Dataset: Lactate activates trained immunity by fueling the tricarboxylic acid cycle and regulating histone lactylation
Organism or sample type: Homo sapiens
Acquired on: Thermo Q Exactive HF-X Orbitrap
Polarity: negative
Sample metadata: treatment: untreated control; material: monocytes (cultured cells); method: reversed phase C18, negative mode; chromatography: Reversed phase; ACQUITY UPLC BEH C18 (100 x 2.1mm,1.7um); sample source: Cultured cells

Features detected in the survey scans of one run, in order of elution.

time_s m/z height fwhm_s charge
374 138.988 4.7e4 4 -
374 119.947 3.8e4 7 -
374 116.072 3.3e4 8 -
375 88.041 5.3e4 4 -
375 112.052 1.3e5 4 -
375 119.035 3.7e4 6 -
375 95.025 8.5e3 136 -
376 115.004 6.0e3 4 -
377 75.009 1.1e5 2 -
377 122.025 5.3e4 8 -
378 102.957 6.5e4 2 -
378 88.041 4.7e4 2 -
378 96.960 3.7e4 2 -
378 110.025 8.6e3 30 -
378 85.030 6.9e3 11 -
378 84.991 2.7e4 3 -
378 71.014 7.3e3 1 -
378 78.959 5.9e3 52 -
378 108.996 4.3e4 3 -
378 111.009 4.7e3 2 -
379 133.015 7.9e3 26 -
379 146.966 1.0e5 2 -
379 102.957 6.5e4 3 -
379 102.949 2.2e4 6 -
380 152.036 5.0e3 14 -
380 119.035 3.4e4 5 -
381 88.041 5.2e4 7 -
381 138.988 4.6e4 2 -
381 130.088 4.1e4 4 -
381 119.947 4.0e4 2 -
381 134.048 2.9e4 8 -
381 87.009 2.6e4 7 -
381 151.061 5.9e3 1 -
381 110.976 4.4e4 10 -
381 140.986 1.3e4 15 -
381 115.004 6.3e3 5 -
381 112.052 1.2e5 1 -
381 71.014 9.6e3 4 -
382 132.982 4.6e3 32 -
382 146.966 1.3e5 3 -
382 111.020 6.2e4 13 -
382 129.976 5.4e4 3 -
382 138.988 4.7e4 6 -
382 110.976 4.3e4 2 -
382 104.954 2.4e4 10 -
382 102.949 2.2e4 3 -
382 129.020 1.7e4 2 -
382 103.040 1.3e4 6 -
382 151.062 6.6e3 2 -
382 124.041 4.5e4 7 -
382 126.031 3.4e4 10 -
382 114.056 1.7e4 287 -
383 75.009 1.1e5 4 -
383 153.004 1.6e4 61 -
383 85.030 7.1e3 9 -
383 138.056 4.9e3 303 -
383 146.966 1.0e5 1 -
383 84.991 2.7e4 5 -
384 94.981 3.6e4 10 -
384 71.014 1.0e4 3 -
384 108.996 4.8e4 7 -
384 110.976 4.6e4 2 -
384 96.960 4.1e4 10 -
384 84.991 2.9e4 1 -
384 137.025 1.5e4 151 -
385 112.052 1.4e5 9 -
385 146.966 1.1e5 1 -
385 122.025 5.6e4 7 -
385 103.040 1.5e4 4 1
385 94.981 3.3e4 2 -
385 129.020 1.5e4 4 -
386 128.878 6.6e3 52 -
386 115.004 6.4e3 3 -
386 151.062 5.6e3 3 -
386 102.957 7.2e4 6 -
386 88.041 5.2e4 3 -
386 127.015 3.4e4 22 -
386 126.031 3.1e4 7 -
387 119.035 3.6e4 6 -
387 104.954 2.5e4 5 -
387 71.014 1.1e4 4 -
387 117.020 2.5e4 13 -
387 150.056 1.0e4 132 -
388 75.009 1.1e5 4 -
388 129.976 6.1e4 5 -
388 138.988 5.2e4 5 -
388 87.009 2.7e4 17 -
388 102.949 2.2e4 6 -
388 147.030 1.1e4 46 -
388 130.088 4.0e4 10 -
388 102.020 1.4e4 251 -
388 94.981 3.3e4 5 -
389 108.997 4.7e4 3 -
389 76.970 1.3e4 20 -
389 96.970 2.2e4 42 -
389 75.009 1.1e5 6 -
390 146.966 1.1e5 4 -
390 88.041 5.0e4 4 -
390 71.014 9.0e3 2 -
390 134.048 2.6e4 4 -
